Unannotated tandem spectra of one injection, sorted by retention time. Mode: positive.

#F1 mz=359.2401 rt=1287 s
197.093 | 40
213.153 | 61
253.158 | 44
259.117 | 40
273.214 | 55
281.224 | 53
285.235 | 80
295.236 | 62
299.163 | 71
301.193 | 45
313.128 | 145
315.058 | 62
323.147 | 120
327.284 | 58
331.221 | 69
340.355 | 103
341.129 | 999
342.173 | 206

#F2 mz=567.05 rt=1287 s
403.275 | 99
438.210 | 115
439.085 | 157
503.133 | 262
505.179 | 151
507.189 | 156
513.092 | 117
520.113 | 179
520.854 | 238
522.233 | 113
523.203 | 204
530.504 | 174
531.206 | 446
539.169 | 106
548.205 | 617
549.155 | 999
549.914 | 114
558.362 | 161

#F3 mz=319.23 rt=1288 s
176.993 | 38
197.193 | 44
209.211 | 33
223.076 | 32
231.153 | 31
245.079 | 49
259.147 | 61
261.144 | 32
273.087 | 101
275.122 | 45
283.071 | 225
287.101 | 33
291.083 | 52
301.104 | 999
302.213 | 97

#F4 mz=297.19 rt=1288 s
197.200 | 45
199.192 | 50
211.221 | 166
222.973 | 60
225.072 | 239
237.139 | 87
239.077 | 206
241.089 | 210
243.107 | 71
251.116 | 191
253.107 | 103
255.124 | 145
261.152 | 110
265.098 | 130
269.198 | 213
278.301 | 76
279.109 | 999
280.209 | 68

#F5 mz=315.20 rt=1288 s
146.900 | 44
172.836 | 49
201.140 | 50
212.256 | 36
225.158 | 34
231.258 | 35
241.099 | 156
243.178 | 35
251.231 | 51
255.204 | 105
257.126 | 67
259.058 | 52
269.157 | 149
272.961 | 40
279.157 | 147
287.096 | 143
297.120 | 999
300.154 | 33

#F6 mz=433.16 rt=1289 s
137.049 | 62
229.167 | 52
269.080 | 155
270.228 | 134
287.235 | 228
288.165 | 73
305.275 | 65
309.139 | 43
369.006 | 55
370.318 | 62
371.247 | 45
387.212 | 221
388.398 | 56
389.175 | 100
397.161 | 360
414.237 | 317
415.144 | 999
416.137 | 69

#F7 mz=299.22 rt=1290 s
99.086 | 33
171.142 | 42
197.123 | 34
201.237 | 48
205.201 | 38
225.041 | 40
239.082 | 95
241.115 | 53
253.164 | 255
255.208 | 46
257.123 | 120
263.251 | 91
271.304 | 104
281.093 | 999
281.992 | 82

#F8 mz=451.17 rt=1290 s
269.138 | 50
305.174 | 34
333.145 | 36
387.090 | 61
388.239 | 52
397.200 | 102
404.231 | 34
405.047 | 133
406.213 | 45
407.138 | 91
408.005 | 31
415.104 | 237
423.295 | 43
432.323 | 330
433.153 | 999
434.179 | 136

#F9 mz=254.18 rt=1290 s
197.103 | 537
198.040 | 999
236.065 | 79

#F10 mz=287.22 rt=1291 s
149.077 | 34
161.038 | 41
177.112 | 39
184.083 | 57
185.095 | 44
209.192 | 47
213.035 | 100
227.092 | 96
229.207 | 56
231.193 | 72
241.125 | 162
244.244 | 60
245.189 | 43
251.112 | 48
254.965 | 58
259.193 | 118
269.050 | 999
270.158 | 105

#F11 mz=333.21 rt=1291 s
186.952 | 35
241.108 | 93
243.103 | 40
251.188 | 45
257.029 | 34
259.203 | 63
269.150 | 61
271.201 | 39
273.214 | 89
275.250 | 77
277.180 | 87
287.086 | 177
289.054 | 70
297.134 | 421
301.253 | 36
305.101 | 50
315.094 | 999
316.087 | 81

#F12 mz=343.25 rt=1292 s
215.127 | 34
216.237 | 45
219.249 | 37
226.913 | 33
240.286 | 137
255.199 | 45
265.057 | 52
283.161 | 41
287.097 | 42
293.074 | 44
297.122 | 205
299.062 | 74
306.973 | 95
311.067 | 112
315.256 | 65
316.292 | 40
325.188 | 999
326.147 | 133

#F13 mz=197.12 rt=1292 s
94.914 | 54
119.071 | 32
122.927 | 69
137.078 | 46
138.149 | 33
140.955 | 999
150.978 | 50
155.014 | 42
169.077 | 81
179.044 | 500
179.973 | 47

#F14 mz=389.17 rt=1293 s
134.979 | 97
251.050 | 122
295.128 | 370
331.112 | 42
343.110 | 47
345.182 | 999
353.174 | 66
371.146 | 537
371.686 | 49
372.300 | 41

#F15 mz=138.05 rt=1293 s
68.887 | 72
95.087 | 62
95.906 | 999
96.913 | 390
110.054 | 230
120.000 | 164
121.066 | 199

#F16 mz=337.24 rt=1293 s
181.193 | 39
209.245 | 40
273.120 | 53
277.046 | 69
291.089 | 108
293.102 | 37
295.121 | 46
301.074 | 171
309.321 | 43
319.161 | 999
320.001 | 38
322.169 | 40

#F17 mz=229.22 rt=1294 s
104.948 | 66
130.085 | 251
147.098 | 41
151.087 | 235
157.195 | 69
159.194 | 51
169.041 | 40
169.979 | 82
173.043 | 89
183.053 | 149
186.173 | 47
187.095 | 139
193.040 | 76
197.186 | 259
201.157 | 99
211.018 | 999
212.118 | 55
213.118 | 42

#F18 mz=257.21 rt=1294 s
174.955 | 34
187.162 | 31
197.141 | 35
198.097 | 40
199.185 | 31
201.110 | 37
215.117 | 92
221.066 | 85
229.023 | 65
239.064 | 999
239.996 | 110

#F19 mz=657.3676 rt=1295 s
291.144 | 101
468.214 | 140
483.190 | 123
493.146 | 86
511.209 | 208
529.270 | 999
529.972 | 120
531.509 | 81
559.263 | 113
575.008 | 86
576.890 | 89
595.261 | 93
603.047 | 98
607.319 | 93
611.005 | 132
612.645 | 153
621.801 | 183
639.143 | 961

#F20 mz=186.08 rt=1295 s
116.036 | 31
125.948 | 224
127.030 | 60
130.148 | 31
137.988 | 97
139.906 | 68
141.948 | 56
144.007 | 319
158.112 | 55
167.947 | 999

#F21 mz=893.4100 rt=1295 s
351.742 | 252
441.198 | 356
492.469 | 345
503.223 | 406
546.089 | 209
567.472 | 285
568.319 | 212
585.197 | 138
601.111 | 155
611.457 | 233
647.152 | 780
702.951 | 125
765.406 | 449
804.479 | 427
839.204 | 157
874.393 | 267
875.197 | 999
876.472 | 310

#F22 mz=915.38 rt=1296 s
367.304 | 256
467.149 | 298
471.220 | 104
521.464 | 143
539.288 | 238
553.260 | 524
557.057 | 464
625.236 | 187
639.400 | 228
657.044 | 220
657.612 | 132
725.198 | 568
743.335 | 293
811.281 | 999
825.708 | 117
829.400 | 534
877.629 | 93
896.192 | 108

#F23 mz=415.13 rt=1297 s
241.231 | 43
271.207 | 46
287.090 | 50
327.157 | 69
333.164 | 100
335.234 | 50
343.181 | 42
351.147 | 56
355.027 | 60
369.102 | 223
370.271 | 51
371.272 | 126
372.288 | 65
379.144 | 274
387.014 | 44
396.289 | 167
397.114 | 999
398.078 | 45

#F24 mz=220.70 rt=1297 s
148.031 | 82
149.150 | 80
150.040 | 80
160.009 | 71
161.061 | 135
162.151 | 90
163.103 | 111
164.989 | 88
175.142 | 220
176.017 | 81
177.096 | 184
178.015 | 330
179.152 | 237
192.024 | 95
193.007 | 196
201.970 | 807
203.030 | 999
204.075 | 284

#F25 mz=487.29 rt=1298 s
185.037 | 38
259.226 | 60
309.147 | 51
325.051 | 46
359.160 | 122
387.164 | 48
425.223 | 50
427.393 | 42
429.030 | 45
441.341 | 53
443.324 | 102
449.226 | 58
451.139 | 181
468.270 | 141
469.122 | 999
470.061 | 69
478.852 | 84
487.291 | 641

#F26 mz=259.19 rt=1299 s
128.893 | 340
146.941 | 915
157.024 | 37
189.172 | 41
197.107 | 117
201.023 | 70
203.076 | 71
213.151 | 51
214.191 | 62
215.030 | 63
216.927 | 46
218.019 | 55
223.208 | 79
231.128 | 70
240.248 | 67
240.982 | 999
242.148 | 42
244.100 | 99

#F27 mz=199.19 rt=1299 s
71.993 | 70
82.887 | 90
97.023 | 83
98.020 | 138
100.026 | 104
106.979 | 81
115.000 | 76
121.985 | 77
139.003 | 111
140.098 | 125
143.091 | 204
153.142 | 113
157.049 | 274
158.072 | 74
171.029 | 324
178.072 | 73
181.042 | 999
182.135 | 99

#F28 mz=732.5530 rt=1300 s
476.447 | 116
480.710 | 115
497.492 | 293
532.888 | 94
604.078 | 148
604.799 | 91
605.310 | 285
657.104 | 174
669.112 | 132
672.275 | 99
686.600 | 98
688.443 | 223
696.263 | 509
696.960 | 318
700.940 | 267
713.736 | 146
714.348 | 999
715.189 | 119

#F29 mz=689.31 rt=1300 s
250.081 | 137
251.010 | 70
473.185 | 105
497.300 | 70
543.288 | 119
561.398 | 999
590.449 | 131
614.492 | 93
626.086 | 216
627.242 | 144
643.006 | 112
643.968 | 470
646.663 | 84
653.129 | 156
657.507 | 110
670.440 | 284
671.177 | 451
672.074 | 75

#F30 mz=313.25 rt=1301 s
112.987 | 134
113.956 | 370
131.007 | 999
267.175 | 39
271.167 | 39
295.119 | 249

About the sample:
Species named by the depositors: Coral reef sea water
Instrument: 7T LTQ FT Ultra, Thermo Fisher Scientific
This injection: method: reverse phase LC, positive ESI, FT-ICR; material: seawater dissolved organic matter extract; treatment: off reef seawater; setting: near-shore hard bottom reef
Title: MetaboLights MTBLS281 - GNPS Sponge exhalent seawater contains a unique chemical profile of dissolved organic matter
